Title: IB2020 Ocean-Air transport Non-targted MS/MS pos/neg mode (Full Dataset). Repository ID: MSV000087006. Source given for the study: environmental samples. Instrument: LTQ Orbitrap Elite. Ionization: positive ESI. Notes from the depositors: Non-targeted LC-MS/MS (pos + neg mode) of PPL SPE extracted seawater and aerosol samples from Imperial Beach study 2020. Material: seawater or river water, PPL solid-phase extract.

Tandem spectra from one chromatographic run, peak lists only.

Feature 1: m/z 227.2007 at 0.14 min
70.980: 0.009
90.120: 0.010
100.111: 0.056
118.033: 0.009
149.009: 0.009
155.082: 0.010
186.872: 0.009
199.075: 0.016
199.110: 0.020
209.165: 0.056
227.199: 1.000

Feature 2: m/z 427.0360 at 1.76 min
136.075: 0.022
203.078: 0.021
212.055: 0.025
213.086: 0.026
216.086: 0.016
237.087: 0.016
239.103: 0.019
241.118: 0.037
244.081: 0.039
253.118: 0.024
257.076: 0.023
269.113: 0.733
271.128: 0.280
283.128: 0.029
285.107: 0.051
299.123: 0.115
300.131: 0.056
412.012: 0.016
427.035: 1.000

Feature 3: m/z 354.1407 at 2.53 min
86.096: 0.012
129.102: 0.008
178.072: 0.028
196.096: 0.010
224.077: 0.215
230.080: 0.009
234.096: 0.018
244.095: 0.022
248.090: 0.026
262.109: 0.039
280.120: 0.012
290.102: 0.014
308.109: 0.013
308.135: 0.069
318.096: 0.015
318.131: 0.017
322.127: 0.218
335.158: 0.008
336.100: 0.041
336.140: 0.038
336.180: 0.014
354.139: 1.000

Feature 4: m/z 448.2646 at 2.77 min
55.018: 0.632
56.076: 0.515
86.863: 1.000
88.093: 0.617
124.156: 0.608
135.832: 0.655
152.106: 0.638
241.791: 0.660
275.903: 0.608
401.264: 0.623
433.704: 0.631

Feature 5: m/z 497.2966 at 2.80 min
70.065: 0.046
183.149: 0.072
190.107: 0.182
211.143: 0.078
287.159: 1.000
288.162: 0.115

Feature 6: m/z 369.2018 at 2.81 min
111.043: 0.046
136.076: 0.043
351.193: 0.059
369.205: 1.000

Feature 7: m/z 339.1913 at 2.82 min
66.020: 0.017
72.081: 0.034
116.070: 0.035
120.080: 0.224
136.075: 0.239
144.065: 0.065
147.044: 0.030
174.112: 0.019
176.091: 0.301
180.077: 0.020
192.123: 0.088
219.149: 0.106
247.143: 0.032
279.133: 0.028
289.117: 0.022
293.115: 0.015
297.109: 0.022
307.128: 0.034
321.109: 0.022
321.145: 0.125
321.181: 0.062
339.194: 1.000

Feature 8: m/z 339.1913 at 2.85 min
103.894: 0.020
261.120: 0.019
321.108: 0.030
321.143: 0.092
321.176: 0.021
339.192: 1.000

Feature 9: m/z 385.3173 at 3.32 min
69.061: 0.452
70.992: 0.462
80.061: 0.464
106.066: 0.444
172.913: 0.511
237.095: 0.584
293.100: 0.509
323.129: 0.456
339.128: 0.577
362.240: 1.000

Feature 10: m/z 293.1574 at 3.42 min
105.033: 0.038
153.110: 0.020
171.120: 0.935
172.124: 0.066
275.146: 0.052
293.157: 1.000

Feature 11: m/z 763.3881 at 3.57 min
70.065: 0.073
143.117: 0.020
218.102: 0.025
233.128: 0.176
236.112: 0.131
241.117: 0.030
261.123: 0.091
268.165: 0.075
315.154: 0.064
333.165: 1.000
334.168: 0.087
496.228: 0.025

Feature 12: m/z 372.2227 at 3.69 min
117.054: 0.080
133.085: 0.023
242.174: 0.026
259.201: 0.039
355.256: 0.028
372.218: 1.000

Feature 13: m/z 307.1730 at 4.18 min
185.136: 1.000
186.139: 0.084
248.114: 0.048
307.173: 0.694

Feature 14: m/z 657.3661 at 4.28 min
657.365: 1.000
657.460: 0.031
657.502: 0.031

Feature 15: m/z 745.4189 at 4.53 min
745.416: 1.000

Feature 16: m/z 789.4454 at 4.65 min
789.442: 1.000

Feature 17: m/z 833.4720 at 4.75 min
833.468: 1.000
833.665: 0.031

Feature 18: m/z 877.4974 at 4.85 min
316.214: 0.006
877.493: 1.000

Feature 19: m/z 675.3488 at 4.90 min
70.065: 0.008
116.982: 0.005
117.055: 0.008
120.080: 0.008
176.106: 0.240
177.111: 0.026
184.073: 0.008
206.117: 0.024
216.102: 0.007
234.111: 0.029
293.147: 0.007
601.346: 0.232
602.349: 0.079
675.346: 1.000

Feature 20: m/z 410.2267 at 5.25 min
154.086: 0.009
164.107: 0.005
310.174: 0.006
372.253: 0.019
373.255: 0.008
410.227: 1.000

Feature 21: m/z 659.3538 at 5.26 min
85.982: 0.006
86.096: 0.008
176.106: 0.221
177.112: 0.017
206.116: 0.028
234.111: 0.031
410.199: 0.010
585.351: 0.223
586.357: 0.035
659.352: 1.000

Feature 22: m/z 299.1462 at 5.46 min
118.049: 0.006
225.110: 0.006
225.149: 0.006
239.108: 0.005
239.143: 0.006
253.122: 0.006
253.159: 0.007
254.211: 0.005
271.109: 0.007
271.135: 0.006
271.168: 0.006
280.189: 0.007
281.120: 0.005
281.153: 0.009
281.193: 0.008
299.145: 1.000

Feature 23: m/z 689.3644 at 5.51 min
176.106: 0.452
177.111: 0.043
184.072: 0.009
206.117: 0.056
216.101: 0.010
234.112: 0.045
601.345: 0.368
602.349: 0.119
689.362: 1.000

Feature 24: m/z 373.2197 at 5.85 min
299.164: 0.005
373.219: 1.000

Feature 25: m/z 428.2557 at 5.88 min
252.159: 0.012
288.135: 0.012
337.154: 0.009
392.279: 0.055
393.282: 0.014
428.255: 1.000

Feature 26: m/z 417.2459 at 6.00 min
167.069: 0.028
269.153: 0.029
283.132: 0.031
297.152: 0.035
297.183: 0.034
315.157: 0.030
325.145: 0.044
325.180: 0.046
339.158: 0.036
343.155: 0.036
343.189: 0.032
345.186: 0.046
353.172: 0.045
353.209: 0.028
357.203: 0.031
371.183: 0.060
373.162: 0.043
373.198: 0.033
381.166: 0.035
399.174: 0.081
399.224: 0.049
417.241: 1.000

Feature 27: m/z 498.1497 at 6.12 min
218.190: 0.043
229.182: 0.114
242.189: 0.023
270.221: 0.043
271.229: 1.000
272.237: 0.036
303.218: 0.129
328.190: 0.023
329.198: 0.078
342.205: 0.037
371.244: 0.072
498.145: 0.060

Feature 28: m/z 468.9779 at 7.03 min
169.013: 0.058
174.067: 0.120
175.075: 0.053
176.078: 0.005
186.015: 0.019
193.158: 0.006
300.971: 0.011
324.062: 0.006
326.950: 0.012
342.072: 0.012
468.977: 1.000

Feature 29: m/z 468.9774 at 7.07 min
169.013: 0.056
174.067: 0.122
175.075: 0.050
176.078: 0.005
186.015: 0.019
300.972: 0.010
324.062: 0.007
326.950: 0.013
342.073: 0.011
468.976: 1.000

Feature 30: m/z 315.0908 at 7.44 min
314.341: 0.305
315.090: 1.000
315.344: 0.090

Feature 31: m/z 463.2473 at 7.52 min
95.085: 0.626
105.070: 0.456
107.085: 0.466
109.101: 0.605
123.080: 0.439
131.086: 0.451
133.101: 1.000
135.081: 0.661
135.117: 0.623
145.101: 0.601
149.096: 0.514
159.117: 0.728
161.097: 0.555
163.112: 0.443
164.992: 0.558
177.128: 0.464
187.112: 0.518
197.117: 0.427
205.123: 0.551
231.139: 0.511
259.111: 0.476
445.223: 0.466

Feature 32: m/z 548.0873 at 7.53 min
96.080: 0.113
156.102: 0.050
184.072: 0.093
206.858: 0.051
246.080: 0.135
248.077: 0.082
257.204: 0.050
258.125: 0.384
260.122: 0.095
293.093: 0.055
330.054: 0.055
368.031: 0.056
372.148: 0.191
374.144: 0.171
386.039: 0.107
388.201: 0.177
409.113: 0.078
420.241: 0.133
436.724: 0.052
519.550: 0.052
530.070: 0.074
548.085: 1.000

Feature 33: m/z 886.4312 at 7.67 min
184.073: 0.024
261.038: 0.057
265.252: 0.022
282.278: 0.152
283.282: 0.106
284.286: 0.036
300.289: 1.000
301.292: 0.669
302.295: 0.347
318.299: 0.072
319.303: 0.051
561.316: 0.031
562.319: 0.041

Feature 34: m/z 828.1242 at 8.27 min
190.106: 0.021
346.185: 0.083
347.190: 0.027
373.208: 0.043
386.216: 0.057
412.232: 0.025
466.279: 0.125
467.283: 0.027
536.320: 1.000
537.323: 0.258
538.336: 0.345
539.339: 0.095
572.298: 0.055
664.234: 0.043
700.210: 0.028

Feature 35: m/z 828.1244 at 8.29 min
184.073: 0.083
346.185: 0.076
373.208: 0.040
386.216: 0.055
412.231: 0.031
466.278: 0.121
536.320: 1.000
538.335: 0.342
572.301: 0.059
664.230: 0.040
700.206: 0.032

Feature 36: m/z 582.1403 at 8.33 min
320.182: 0.036
330.167: 0.027
343.092: 0.021
456.173: 0.034
474.209: 0.100
492.176: 0.025
510.186: 0.451
546.162: 1.000
547.166: 0.035
582.139: 0.175

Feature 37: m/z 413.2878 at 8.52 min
240.232: 0.006
413.286: 1.000

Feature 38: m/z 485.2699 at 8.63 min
139.015: 0.263
177.030: 0.031
201.034: 0.046
213.052: 0.099
269.135: 0.023
285.242: 1.000
286.245: 0.359
405.239: 0.040
406.242: 0.020

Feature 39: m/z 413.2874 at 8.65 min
155.143: 0.040
229.179: 0.014
413.286: 1.000

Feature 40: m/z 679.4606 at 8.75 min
104.107: 0.015
184.073: 0.130
289.203: 0.006
679.458: 1.000

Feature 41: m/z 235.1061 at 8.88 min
111.053: 0.211
151.039: 0.539
152.042: 0.028
235.106: 1.000

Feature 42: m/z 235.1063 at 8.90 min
111.053: 0.172
151.039: 0.464
152.042: 0.010
235.106: 1.000

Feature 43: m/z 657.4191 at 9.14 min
81.069: 0.006
184.073: 0.023
255.119: 0.027
285.130: 0.300
286.131: 0.013
297.130: 0.035
299.257: 0.010
343.130: 0.013
395.276: 0.286
396.276: 0.015
422.108: 0.006
438.220: 0.008
565.883: 0.006
608.647: 0.006
657.417: 1.000

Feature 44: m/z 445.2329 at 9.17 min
267.120: 0.032
269.135: 0.188
270.140: 0.007
283.150: 0.010
317.112: 0.240
318.115: 0.015
407.117: 0.008
409.255: 0.327
410.258: 0.026
445.232: 1.000

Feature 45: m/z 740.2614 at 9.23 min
104.106: 0.050
132.101: 0.087
192.123: 0.050
248.150: 0.022
320.169: 0.031
400.232: 0.072
440.264: 0.052
480.296: 0.052
574.372: 1.000
575.375: 0.277
576.383: 0.588
577.391: 0.100
578.395: 0.079
612.347: 0.048
740.263: 0.042

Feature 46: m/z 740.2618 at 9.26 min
59.073: 0.023
104.107: 0.042
132.102: 0.128
190.107: 0.042
192.122: 0.059
248.149: 0.030
320.170: 0.035
360.201: 0.024
400.232: 0.061
440.263: 0.052
480.293: 0.044
574.372: 1.000
575.376: 0.584
576.383: 0.513
577.389: 0.204
578.394: 0.068
612.348: 0.051
613.351: 0.023
740.259: 0.032

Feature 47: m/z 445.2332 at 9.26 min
114.091: 0.006
253.104: 0.038
255.120: 0.182
256.123: 0.013
269.135: 0.010
303.096: 0.218
304.100: 0.019
409.255: 0.249
410.259: 0.040
445.231: 1.000

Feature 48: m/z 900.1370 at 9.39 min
104.107: 0.029
132.101: 0.106
190.107: 0.060
192.124: 0.040
248.149: 0.033
320.169: 0.063
360.198: 0.051
387.224: 0.035
400.231: 0.097
426.248: 0.029
440.262: 0.041
478.278: 0.026
494.307: 0.073
520.323: 0.030
572.356: 1.000
573.368: 0.046
574.371: 0.800
576.386: 0.079
608.332: 0.092
610.347: 0.061
736.249: 0.088
738.262: 0.065

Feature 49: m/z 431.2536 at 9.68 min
144.918: 0.022
210.007: 0.172
212.004: 0.111
248.023: 0.039
250.020: 0.029
261.030: 0.038
263.028: 0.032
311.293: 0.020
312.296: 0.032
392.941: 0.046
394.938: 0.065
395.275: 1.000

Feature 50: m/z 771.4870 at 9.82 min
184.073: 0.047
327.241: 0.006
771.484: 1.000

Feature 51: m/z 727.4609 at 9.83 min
727.458: 1.000

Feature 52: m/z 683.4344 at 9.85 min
683.432: 1.000

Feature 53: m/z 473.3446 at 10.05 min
473.283: 0.339
473.340: 1.000

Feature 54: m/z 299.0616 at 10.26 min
57.049: 0.438
57.070: 0.696
69.070: 0.513
71.085: 0.479
81.070: 0.628
95.085: 0.810
109.101: 0.553
117.102: 0.453
133.100: 0.510
137.132: 0.693
153.118: 0.490
173.929: 0.422
225.165: 0.427
234.045: 0.536
239.142: 0.783
253.159: 0.816
253.196: 0.941
257.050: 0.680
257.153: 0.469
281.115: 0.661
281.153: 1.000
281.190: 0.952

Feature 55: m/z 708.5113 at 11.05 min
227.200: 0.033
439.200: 0.064
495.264: 0.927
551.326: 1.000
607.388: 0.346
663.451: 0.048

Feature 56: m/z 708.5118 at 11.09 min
133.087: 0.021
183.831: 0.022
184.073: 0.045
227.200: 0.134
236.148: 0.032
295.151: 0.022
439.200: 0.052
446.347: 0.082
472.359: 0.043
480.369: 0.021
495.264: 0.999
498.376: 0.085
551.326: 1.000
572.470: 0.022
607.388: 0.337
663.450: 0.040

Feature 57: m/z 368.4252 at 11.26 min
367.099: 0.008
368.108: 0.106
368.424: 1.000

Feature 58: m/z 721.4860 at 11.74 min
56.997: 0.019
57.946: 0.019
77.909: 0.022
86.959: 0.019
150.076: 0.019
203.053: 0.037
209.189: 0.021
211.206: 0.033
283.227: 0.046
285.241: 0.078
356.110: 0.030
383.189: 0.020
397.273: 0.155
413.867: 0.021
419.283: 0.022
467.260: 0.439
469.276: 0.540
485.783: 0.020
493.274: 0.246
495.290: 0.168
503.023: 0.021
721.486: 1.000

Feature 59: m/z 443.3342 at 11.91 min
80.947: 0.017
385.177: 0.282
403.185: 0.016
443.338: 1.000

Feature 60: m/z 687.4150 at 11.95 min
91.057: 0.078
110.891: 0.043
121.017: 0.044
167.054: 0.052
204.833: 0.044
212.778: 0.046
225.041: 0.044
239.094: 0.103
248.064: 0.041
265.893: 0.050
356.066: 0.076
358.985: 0.045
359.026: 0.095
360.030: 0.185
361.024: 0.233
362.023: 0.165
368.226: 0.041
436.020: 0.043
479.272: 0.177
497.660: 0.053
676.136: 0.043
687.408: 1.000

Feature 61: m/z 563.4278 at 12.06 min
311.145: 0.119
563.426: 1.000

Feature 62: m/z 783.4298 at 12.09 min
270.985: 0.108
273.179: 0.093
288.994: 0.023
329.026: 0.050
555.218: 1.000
556.221: 0.236
783.426: 0.440

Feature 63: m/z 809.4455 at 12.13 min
230.994: 0.020
270.985: 0.148
273.179: 0.052
288.995: 0.041
299.195: 0.095
329.026: 0.075
555.219: 1.000
556.221: 0.057
581.234: 0.515
582.234: 0.030
809.441: 0.619
